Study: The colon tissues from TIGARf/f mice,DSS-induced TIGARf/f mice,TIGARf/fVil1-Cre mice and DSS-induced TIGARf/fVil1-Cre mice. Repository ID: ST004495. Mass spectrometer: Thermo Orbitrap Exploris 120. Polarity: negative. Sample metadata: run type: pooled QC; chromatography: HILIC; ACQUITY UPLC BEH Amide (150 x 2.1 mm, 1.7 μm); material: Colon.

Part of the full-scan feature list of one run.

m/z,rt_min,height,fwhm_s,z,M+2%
155.002,9.55,7.0e4,4,-,-
133.014,9.55,1.4e5,3,-,-
143.108,9.55,6.0e4,22,-,-
101.024,9.56,1.5e5,4,-,-
115.004,9.56,8.7e4,9,-,-
148.970,9.56,5.5e4,6,-,-
74.025,9.56,3.2e4,3,-,-
116.929,9.57,2.6e5,4,-,-
94.981,9.57,1.9e5,4,-,-
72.993,9.57,3.9e4,4,-,-
95.025,9.57,3.4e4,1,-,-
103.004,9.58,3.3e4,4,-,-
78.959,9.58,3.0e5,1,-,-
133.014,9.58,1.3e5,6,-,-
98.025,9.58,5.4e4,2,-,-
71.014,9.58,5.4e4,7,-,-
72.993,9.60,4.0e4,3,-,-
73.030,9.61,1.3e5,3,-,-
135.043,9.61,1.2e5,3,-,-
76.970,9.61,4.6e4,6,-,-
78.959,9.62,3.0e5,4,-,-
112.015,9.62,7.4e4,7,-,-
136.026,9.62,6.1e4,27,-,-
80.002,9.63,8.1e4,5,-,-
126.031,9.63,4.0e4,5,-,-
96.020,9.64,1.6e5,7,-,-
92.025,9.64,6.3e4,5,-,-
109.016,9.64,6.2e4,4,-,-
118.016,9.64,5.2e4,5,-,-
93.009,9.65,4.4e4,3,-,-
118.993,9.65,4.0e4,2,-,-
101.061,9.66,7.2e4,10,-,-
155.002,9.66,7.1e4,8,-,-
75.009,9.66,7.0e4,5,-,-
98.025,9.66,5.6e4,8,-,-
116.929,9.66,2.7e5,7,-,-
94.981,9.66,1.9e5,6,-,-
101.024,9.66,1.5e5,7,-,-
84.991,9.66,8.8e4,1,-,-
72.993,9.66,3.8e4,6,-,-
134.895,9.67,1.8e5,11,-,-
112.052,9.67,1.0e5,3,-,-
73.030,9.67,1.4e5,3,-,-
117.929,9.67,3.4e4,3,-,-
76.970,9.68,4.4e4,2,-,-
78.959,9.68,3.0e5,2,-,-
103.004,9.68,3.2e4,4,-,-
95.025,9.69,3.2e4,4,-,-
89.024,9.70,2.8e5,3,-,-
88.988,9.70,7.9e4,3,-,-
109.016,9.70,6.2e4,5,-,-
111.020,9.70,6.1e4,4,-,-
146.959,9.70,3.6e4,10,-,-
146.959,9.70,3.5e4,7,-,-
78.959,9.71,3.1e5,3,-,-
115.004,9.71,7.8e4,2,-,-
75.009,9.71,7.0e4,4,-,-
92.025,9.71,6.0e4,6,-,-
112.923,9.71,5.5e4,19,-,-
76.970,9.71,4.4e4,4,-,-
134.047,9.72,2.3e5,89,-,-
96.020,9.73,1.6e5,5,-,-
133.014,9.73,1.2e5,3,-,-
112.052,9.73,9.7e4,2,-,-
80.002,9.73,8.1e4,4,-,-
78.959,9.74,2.9e5,2,-,-
75.009,9.74,6.8e4,3,-,-
112.052,9.75,9.8e4,2,-,-
76.970,9.75,4.5e4,2,-,-
89.024,9.76,2.8e5,2,-,-
116.929,9.76,2.6e5,5,-,-
94.981,9.76,2.0e5,1,-,-
101.024,9.76,1.5e5,4,-,-
118.993,9.77,4.1e4,2,-,-
78.959,9.77,2.9e5,2,-,-
133.014,9.77,1.2e5,6,-,-
155.002,9.77,7.2e4,9,-,-
98.025,9.77,5.6e4,3,-,-
146.960,9.77,4.0e4,3,-,-
101.061,9.78,7.3e4,13,-,-
101.024,9.78,1.4e5,3,-,-
73.030,9.78,1.3e5,2,-,-
78.959,9.79,3.0e5,2,-,-
116.929,9.79,2.6e5,3,-,-
112.052,9.79,9.8e4,4,-,-
143.108,9.79,6.2e4,29,-,-
135.042,9.80,1.3e5,8,-,-
112.015,9.80,7.5e4,13,-,-
92.025,9.80,6.3e4,6,-,-
111.020,9.80,6.2e4,7,-,-
76.970,9.80,4.5e4,3,-,-
117.929,9.80,3.2e4,3,-,-
80.002,9.81,8.3e4,8,-,-
109.016,9.81,6.4e4,6,-,-
96.020,9.82,1.6e5,8,-,-
118.016,9.82,5.2e4,9,-,-
126.031,9.82,4.0e4,8,-,-
78.959,9.83,2.8e5,2,-,-
134.895,9.83,1.7e5,4,-,-
73.030,9.83,1.3e5,2,-,-
